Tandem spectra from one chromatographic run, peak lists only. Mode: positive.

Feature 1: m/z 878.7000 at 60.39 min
**large [over 15%]** 184.0724 878.7003
**small [up to 15%]** 146.9811 819.6193 695.6255 673.6456 124.9993 97.1007

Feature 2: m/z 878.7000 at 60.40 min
**large [over 15%]** 819.6673
**small [up to 15%]** 183.9849 737.7119 761.7361 695.6619 835.6534 820.5840 673.7365 579.6169 747.6510 577.5963 791.5938 605.6288

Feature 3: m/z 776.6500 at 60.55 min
**large [over 15%]** 183.9873 392.2993 591.5693 385.2314
**small [up to 15%]** 390.2732 758.6484 635.5806 577.5344 184.9538 387.3552 652.6154 733.5779 185.9810 391.2027 294.3376

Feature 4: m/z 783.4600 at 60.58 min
**large [over 15%]** 407.4030 409.4078 408.4280 766.3999 389.3574 723.5284 391.4064 390.3902 724.5262
**small [up to 15%]** 339.9826 341.9714 184.0065 765.3475 599.5739 340.9807 600.5793 279.3057 293.3518 767.1813 410.2174 305.2086 277.2840 263.2296 223.2278 393.3060

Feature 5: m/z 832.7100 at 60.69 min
**large [over 15%]** 691.6894 183.9990
**small [up to 15%]** 690.6924 184.9884 689.6949 832.7218 186.0001 773.5318 745.5219 647.6506 692.6636

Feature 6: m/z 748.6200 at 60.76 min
**large [over 15%]** 184.0236 364.2315 385.2652 607.5724
**small [up to 15%]** 730.6060 184.9905 390.2885 563.5309 186.1111 605.6641 705.5784 606.7004 266.2886 510.4587 359.3140

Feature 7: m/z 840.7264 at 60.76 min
**large [over 15%]** 184.0725 657.6313 292.2986 146.9812 781.6224 656.6279 293.3013
**small [up to 15%]** 655.5617 635.6536 294.3058 780.6126 185.0761 678.6677 775.5416 236.0288 660.6650 109.1018 207.9978 310.3074 95.0855 280.2990 124.1182 346.1485 798.9293 154.0228 119.0839 519.0742 121.1003 707.4158 657.5099 337.7467 565.4534 673.5693 239.2634 585.0125 477.5648

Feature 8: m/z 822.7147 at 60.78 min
**large [over 15%]** 292.2987 184.0726
**small [up to 15%]** 280.2987 310.3091 644.6678 264.2675 368.3870 660.6623 642.6523 294.3144 185.0762 293.3011

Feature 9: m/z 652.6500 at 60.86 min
**large [over 15%]** 634.6713
**small [up to 15%]** 635.5764 633.8075 341.3582 385.3601 284.3485 384.3459 267.2763 369.3268 597.4003 632.8150 342.4129 266.3011 616.7162 285.3190

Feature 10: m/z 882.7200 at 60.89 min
**large [over 15%]** 184.0320 741.7551 622.5723
**small [up to 15%]** 184.9932 823.7783 864.7045 623.6376 283.0459 795.6685 600.5833 740.9907 186.0136 826.7305 287.0033 625.6052 847.2822 865.7680 699.7736 306.0062 599.5921 621.5698 822.8572 848.1017 739.6342 595.5301

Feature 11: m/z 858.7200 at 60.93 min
**large [over 15%]** 184.0272 696.7368 184.9946
**small [up to 15%]** 185.9964 593.5837 717.6870 673.6459 771.5847 799.7305 841.6611 674.7275 592.5703

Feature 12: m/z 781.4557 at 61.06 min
**large [over 15%]** 407.4185 389.3943 764.4537
**small [up to 15%]** 340.0746 763.7410 293.2416 420.3874 656.8194 305.3274 640.6805 657.8690 392.3845

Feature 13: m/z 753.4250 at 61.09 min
**large [over 15%]** 379.3488 361.3290 392.2816 736.4893 393.2756 735.7968 339.9848
**small [up to 15%]** 362.2446 364.2652 612.5629 365.3427 390.3441 697.6277 709.6359 389.3444 696.6240 734.7098 629.5567 710.6246 628.7134 391.3421 305.3279 263.2225

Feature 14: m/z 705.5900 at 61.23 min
**large [over 15%]** 184.0233
**small [up to 15%]** 579.4001 687.6343 184.9255 186.0296 564.5864 453.2312

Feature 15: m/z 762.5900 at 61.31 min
**large [over 15%]** 184.0319 185.0283
**small [up to 15%]** 621.6659 577.5613 186.0062 378.3634 744.6378 745.6371

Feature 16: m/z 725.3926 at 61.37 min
**large [over 15%]** 351.2811 364.2140 365.2231 666.4943 708.3821 707.7310 333.3159 362.2188 340.0391 361.2354
**small [up to 15%]** 627.5967 682.4935 601.6019 706.5244 681.4791 351.9290 669.5261 667.1407 237.2713 542.5571 366.1657 249.2578 363.3637 254.0030 709.0615 668.0250 266.3164 584.5610 203.2418 269.1418 251.2169 600.5679 277.3323 270.2355 716.7751

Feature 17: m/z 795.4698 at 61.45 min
**large [over 15%]** 183.9743 421.3893 403.3865 778.5261 654.5731 614.6053 735.5334
**small [up to 15%]** 339.9400 736.5620 670.6518 264.2865 615.7483 184.9327 653.5665 777.6606 648.6392 632.6616 671.6928 457.2946 459.2200 649.6799 523.4581 633.7137 524.4247 738.6949 616.7122 776.8014 265.2451 526.4407 521.4167 627.6143 307.3240 549.5650 393.4333 739.7524 617.6723

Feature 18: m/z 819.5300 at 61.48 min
**large [over 15%]** 463.4794 184.0123 445.4586
**small [up to 15%]** 802.5439 321.9395 185.0261 634.6303 800.8264 801.8091 695.6285 678.7447 673.6274 759.7176 186.0236 760.6643 319.3633 361.3650 481.3279 349.3969 333.3377 480.5460 464.3836 363.4236

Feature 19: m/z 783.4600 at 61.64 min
**large [over 15%]** 184.0724 146.9810
**small [up to 15%]** 185.0760 599.4975 600.5021 577.5175 578.5190 724.4952 124.9995

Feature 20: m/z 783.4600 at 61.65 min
**large [over 15%]** 723.5222 724.5308 184.0217 599.5466
**small [up to 15%]** 407.4056 600.5442 409.4268 766.5624 408.4219 389.3954 765.8184 391.3727 184.9979 642.6181 390.3746 629.6382 602.5996 342.0107 339.9813 392.4421 739.6776 603.6885 628.5812 725.4621 764.7527 341.0209 393.3799 509.5723 510.4248

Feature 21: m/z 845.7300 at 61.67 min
**large [over 15%]** 183.9994 827.7286 683.7249 184.9723 660.6939
**small [up to 15%]** 704.7172 682.7417 826.7683 681.8010 507.3192 186.0176 828.7288 459.3077 585.5557 235.9861 731.6045 505.2420 786.6823 787.6290 719.6535 690.7126 563.8136 593.3159 589.4246 659.6531 506.2744 730.5934 721.7495 508.3899 705.7419 460.3786 283.0126 722.7100 785.6761

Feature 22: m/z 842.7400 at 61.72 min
**large [over 15%]** 184.0724 662.6771
**small [up to 15%]** 312.3249 294.3138 368.3874 330.3354 185.0757 644.6573 304.2581 645.6216 684.3419 299.8903 180.9401 424.3879 358.6777 151.8745 196.9083 655.8611 297.8530 326.2743

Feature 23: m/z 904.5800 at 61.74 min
**large [over 15%]** 845.6922 183.9960 887.7211 768.6772 605.6104
**small [up to 15%]** 886.6421 844.6815 763.7212 721.6505 603.6412 782.6831 594.6476 604.6511 819.5961 577.6505 631.6361 287.0467 773.5793 633.8229 309.2006 836.6614 385.4131 520.3995 699.6420 353.4283 718.5450 861.6238 802.5589 846.7404 440.3242 647.5696 636.6981 822.6414 806.7784 299.0005 463.4312

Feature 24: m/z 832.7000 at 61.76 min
**large [over 15%]** 184.0041 184.9875
**small [up to 15%]** 691.6816 185.9905 773.5460 814.7278 690.7431 706.6156

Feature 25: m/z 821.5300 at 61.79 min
**large [over 15%]** 184.0214 465.4593 463.4572 464.4893 445.4901 447.4636 804.6454 446.5278 550.5413 803.7318 549.5791 185.0175
**small [up to 15%]** 680.6281 483.3239 762.6878 674.8129 548.5834 322.0963 696.7631 339.2997 802.7619 323.1155 640.7392 459.2914 385.2945 761.7549 649.6055 324.0605 552.4413 466.3539 521.6111 576.6035 186.0807 641.7779 635.6177 734.5462

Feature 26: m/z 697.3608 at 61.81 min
**large [over 15%]** 679.7357 678.7316 323.2783 680.3980
**small [up to 15%]** 340.0074 641.5234 661.6896 311.2384 573.5317 599.6330 660.7747 312.2978 310.2775 328.3789 638.5889 669.6050

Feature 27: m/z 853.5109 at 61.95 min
**large [over 15%]** 184.0725 479.4798
**small [up to 15%]** 146.9811 793.6052 647.6312 185.0764 794.6151 164.0075 97.1009 669.6138 670.6455 711.6238 95.0851 648.6360 109.1006 123.1164 120.9651 712.6209 111.1167 124.9993

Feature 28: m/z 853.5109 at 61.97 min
**large [over 15%]** 479.5198 836.4683 793.6672
**small [up to 15%]** 794.6737 577.5530 578.5494 579.4967 580.4778 553.4789 712.6718 837.2437 711.6640 834.9533 183.9978 554.4774 809.6409

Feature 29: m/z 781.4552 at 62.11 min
**large [over 15%]** 407.4108 389.4159 764.4634
**small [up to 15%]** 339.9586 721.5027 763.7752 722.5609 184.0238 656.7507 640.5811 392.3629 420.3277 393.3329 657.7372 390.3029 421.3546 597.5634 627.6082 408.1791 762.6130 509.5578 319.3793 598.5528

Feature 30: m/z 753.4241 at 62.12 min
**large [over 15%]** 379.3533 361.3331 392.2976 736.4653 393.2895 735.8335 339.9787
**small [up to 15%]** 362.2386 697.6313 734.7513 612.6188 364.3354 709.5341 365.3390 390.3403 710.6221 389.3612 391.2983 628.6334 694.6252 696.9688 611.6458 693.5000 249.2632

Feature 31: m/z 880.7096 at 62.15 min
**large [over 15%]** 184.0171 821.6919
**small [up to 15%]** 739.7048 605.5938 863.7325 793.5745 820.6683 607.6367 579.6500 594.5720 621.5356 697.6959 862.7266 580.5568 604.6727 286.9848 581.6380 283.0549 185.0635 578.7009 795.7105

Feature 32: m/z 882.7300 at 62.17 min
**large [over 15%]** 184.0380 197.0435 865.7504 741.7126 681.7119 622.6527 823.7943
**small [up to 15%]** 283.0682 864.6012 185.0007 623.5819 795.6705 287.0228 621.5992 599.5804 237.0602 551.3422 341.3592 613.7004 822.8077 847.5568 477.4303 299.2444 601.6225 395.2998 783.8488 259.2679 545.4926 463.5423 600.6687 625.5453 281.1727 577.4382 189.1563 505.5400 315.3472

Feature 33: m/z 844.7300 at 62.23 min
**large [over 15%]** 184.0262 703.7056 826.7712
**small [up to 15%]** 825.7815 185.0003 659.6519 785.6077 505.1741 682.7506 506.2618 459.3013 719.8455

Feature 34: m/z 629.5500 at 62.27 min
**large [over 15%]** 341.2921 342.2834 343.2755 345.2530
**small [up to 15%]** 271.1889 289.2552 611.6129 292.2602 267.2108 612.5440 264.3032 555.6283 327.2422 163.0707 203.1653 278.2404 270.1899 201.1660 573.4655 269.1810 339.2951 173.0901 175.0767 395.3310 189.1755 145.0351 205.1869 187.1653 293.2936 159.1353 161.0643 177.1452 265.1731 131.0624 249.1861 299.2388

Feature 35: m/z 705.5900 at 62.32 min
**large [over 15%]** 184.0176
**small [up to 15%]** 579.3848 687.6089 185.0117 186.0718 453.2559 564.6328 423.3729

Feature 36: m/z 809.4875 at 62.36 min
**large [over 15%]** 435.4360 417.4339
**small [up to 15%]** 792.5009 339.9700 791.8902 184.0053 749.5427 750.6001 319.3077 452.5088 305.2709

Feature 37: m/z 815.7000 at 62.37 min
**large [over 15%]** 184.0143 797.7557 477.4015 476.4072
**small [up to 15%]** 392.2922 630.5856 393.2883 798.7150 424.4031 423.4083 339.2642 653.7077 420.3306 340.3341 184.9179 674.6709 796.6971 421.4069 449.4169 448.3571 364.3091 756.6398 365.2618 494.4268 467.4243 629.7056 799.7917 390.3126 661.7493 755.7145 396.4026

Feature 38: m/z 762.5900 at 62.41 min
**large [over 15%]** 184.0236 185.0110 577.5414
**small [up to 15%]** 621.6360 185.9999 378.3678 744.4197 497.4210 719.4724

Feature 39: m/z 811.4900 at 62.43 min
**large [over 15%]** 435.4410 437.4387 436.4457 417.4347 419.4471 794.5245 418.4454 630.6332 184.0086 793.6147
**small [up to 15%]** 751.5190 339.9699 631.6636 342.0199 752.6263 648.6634 649.7264 340.9798 792.6790 626.6176 438.0677 537.6312 321.3438 538.5961 632.7424 184.9534 627.6020 628.5682 335.3679 265.3320 625.6407 306.3546 249.2797 333.3908 551.5803 618.6761

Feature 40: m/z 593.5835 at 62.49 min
**large [over 15%]** 337.3153 281.2346 319.3032 585.0662 297.3080 183.1189 211.2268 197.1984 309.2630 239.1886 141.1319 225.2170 169.1453 155.1301 575.5447
**small [up to 15%]** 127.0695 113.0645 327.3743 257.2062 310.2971 165.1502 537.4429 365.3785 151.1392 576.4171 263.2662 123.0779 577.2175 311.2240 137.1266 253.2816 179.1580 336.3000 458.9650 563.2802 207.0690

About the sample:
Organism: Homo sapiens
MS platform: LTQ Orbitrap Velos
Preparation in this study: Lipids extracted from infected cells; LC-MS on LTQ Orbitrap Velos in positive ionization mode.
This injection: time: 48 h post-infection; method: lipidomics, positive ionization, LTQ Orbitrap Velos; material: cells; dose: MOI 5; treatment: icSARS-CoV infection; strain: 2B4
Dataset: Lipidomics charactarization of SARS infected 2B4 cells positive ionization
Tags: proteomics
